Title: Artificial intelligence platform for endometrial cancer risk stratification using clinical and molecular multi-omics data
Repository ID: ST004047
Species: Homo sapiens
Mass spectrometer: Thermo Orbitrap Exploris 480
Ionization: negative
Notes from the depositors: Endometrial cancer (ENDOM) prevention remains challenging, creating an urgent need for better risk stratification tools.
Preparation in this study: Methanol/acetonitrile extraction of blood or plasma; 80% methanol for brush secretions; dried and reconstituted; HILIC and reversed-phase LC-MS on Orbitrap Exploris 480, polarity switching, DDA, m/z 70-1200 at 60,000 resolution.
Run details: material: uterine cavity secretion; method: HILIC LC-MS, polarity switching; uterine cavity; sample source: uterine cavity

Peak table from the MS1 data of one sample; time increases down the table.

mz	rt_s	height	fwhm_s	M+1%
445.053	453	7.7e5	5	15
124.007	453	4.7e5	9	-
467.035	453	3.1e5	6	20
526.066	453	2.8e5	5	-
275.088	454	5.6e5	5	-
426.022	454	5.4e5	23	-
504.084	454	4.1e5	5	18
482.102	455	1.3e6	5	21
134.047	456	1.0e6	71	-
731.317	457	2.8e5	3	88
96.970	458	1.1e6	6	-
124.007	458	3.3e5	4	-
75.009	459	9.5e5	15	-
766.835	460	8.7e5	5	78
579.027	461	4.7e5	5	19
342.044	462	3.8e6	5	13
96.970	462	1.6e6	5	-
364.026	462	1.6e6	4	15
110.025	462	1.0e6	5	-
386.008	462	9.7e5	5	11
468.011	462	6.1e5	4	-
550.014	462	4.2e5	4	-
285.132	462	4.1e5	7	-
196.061	462	3.6e5	5	-
632.017	462	2.8e5	4	-
240.051	463	2.6e6	5	11
128.035	463	8.2e5	88	-
284.041	463	5.4e5	5	13
216.051	463	2.9e5	5	-
78.959	464	1.6e6	11	-
741.895	465	3.1e5	6	77
103.040	468	1.0e6	5	-
282.958	468	5.2e5	74	-
282.029	468	3.3e5	8	-
497.065	469	3.0e5	5	25
96.970	469	1.9e6	4	-
73.029	469	7.2e5	7	-
383.119	470	4.0e6	9	16
539.138	470	1.2e6	8	20
503.162	470	7.2e5	9	24
